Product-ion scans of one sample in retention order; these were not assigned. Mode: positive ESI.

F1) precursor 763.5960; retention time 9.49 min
164.984(92)
179.001(119)
196.992(70)
239.004(193)
265.103(62)
327.083(68)
339.087(75)
425.182(64)
433.296(244)
434.302(108)
511.289(98)
601.485(999)
602.492(232)
603.475(128)
678.482(96)
745.592(257)
746.576(101)
747.578(70)

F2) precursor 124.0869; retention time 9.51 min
122.969(24)
123.092(136)
123.963(340)
124.087(999)
124.140(10)

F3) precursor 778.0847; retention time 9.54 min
195.992(259)
246.929(179)
327.982(246)
337.943(179)
424.181(207)
429.944(184)
508.277(166)
520.515(140)
521.969(150)
541.955(132)
601.501(269)
660.791(148)
693.999(999)
736.048(401)
736.299(155)
743.757(135)
746.749(132)
774.712(153)

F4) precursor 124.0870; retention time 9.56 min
122.967(21)
123.090(50)
123.121(28)
123.965(227)
124.087(999)
124.110(33)
124.150(7)

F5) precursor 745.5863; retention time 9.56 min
224.987(434)
226.987(139)
239.000(231)
239.999(174)
240.982(241)
254.959(116)
254.996(160)
270.993(142)
309.083(101)
323.094(141)
325.077(163)
393.180(113)
491.287(93)
579.370(86)
663.463(86)
677.488(151)
743.564(999)
745.586(821)

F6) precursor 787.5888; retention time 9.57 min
193.082(46)
194.993(57)
197.009(50)
211.999(67)
213.016(85)
238.972(92)
238.998(55)
252.991(56)
282.106(52)
377.150(43)
509.292(46)
533.388(115)
535.356(46)
535.392(52)
677.473(59)
745.599(52)
784.696(65)
787.587(999)

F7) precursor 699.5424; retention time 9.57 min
109.099(38)
137.132(49)
171.801(27)
271.155(53)
287.133(26)
374.087(61)
397.384(28)
425.216(27)
471.319(25)
568.307(32)
594.395(38)
624.576(26)
677.484(25)
684.621(32)
696.592(42)
696.723(43)
697.758(80)
699.536(999)

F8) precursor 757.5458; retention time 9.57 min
145.107(174)
228.195(151)
239.005(546)
254.999(269)
255.999(180)
270.990(250)
323.095(279)
339.094(231)
340.084(239)
355.088(166)
407.195(158)
425.208(233)
491.279(218)
509.288(220)
674.447(166)
677.476(306)
678.484(348)
757.546(999)

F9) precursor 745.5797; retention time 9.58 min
224.990(271)
225.986(81)
238.966(107)
239.005(136)
240.985(138)
254.964(71)
254.997(77)
270.992(77)
309.080(121)
325.077(130)
409.175(121)
491.278(79)
577.355(146)
662.483(71)
677.488(145)
680.482(73)
743.564(738)
745.580(999)

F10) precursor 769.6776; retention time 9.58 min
175.147(80)
179.000(298)
179.999(140)
181.001(127)
194.999(153)
199.985(67)
210.990(83)
256.971(100)
275.276(77)
349.118(73)
435.302(82)
451.274(71)
604.487(76)
679.460(70)
748.551(84)
766.701(109)
767.818(88)
769.685(999)

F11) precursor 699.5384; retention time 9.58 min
205.198(68)
239.002(92)
252.981(49)
254.999(38)
255.997(63)
309.818(29)
377.272(70)
425.189(89)
469.267(105)
507.267(55)
645.380(44)
677.490(82)
679.507(67)
681.476(90)
696.728(90)
699.536(999)

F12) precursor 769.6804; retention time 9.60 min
164.981(72)
179.000(74)
183.134(59)
195.032(44)
197.010(80)
198.988(45)
210.984(49)
229.005(43)
341.115(73)
435.251(43)
435.283(45)
451.294(43)
460.293(47)
501.464(43)
603.494(71)
765.654(55)
766.477(44)
769.670(999)

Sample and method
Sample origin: Homo sapiens
Acquired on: maXis
Study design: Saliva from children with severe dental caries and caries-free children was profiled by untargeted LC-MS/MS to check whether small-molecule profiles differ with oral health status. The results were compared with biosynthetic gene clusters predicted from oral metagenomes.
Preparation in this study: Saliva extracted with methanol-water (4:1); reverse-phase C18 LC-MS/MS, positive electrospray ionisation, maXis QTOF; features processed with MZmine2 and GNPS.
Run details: method: C18 reverse phase, ESI positive, maXis; extract: methanol-water (4:1); material: saliva; dentition stage: Mixed; clinical group: severe dental caries
Title: Children Saliva
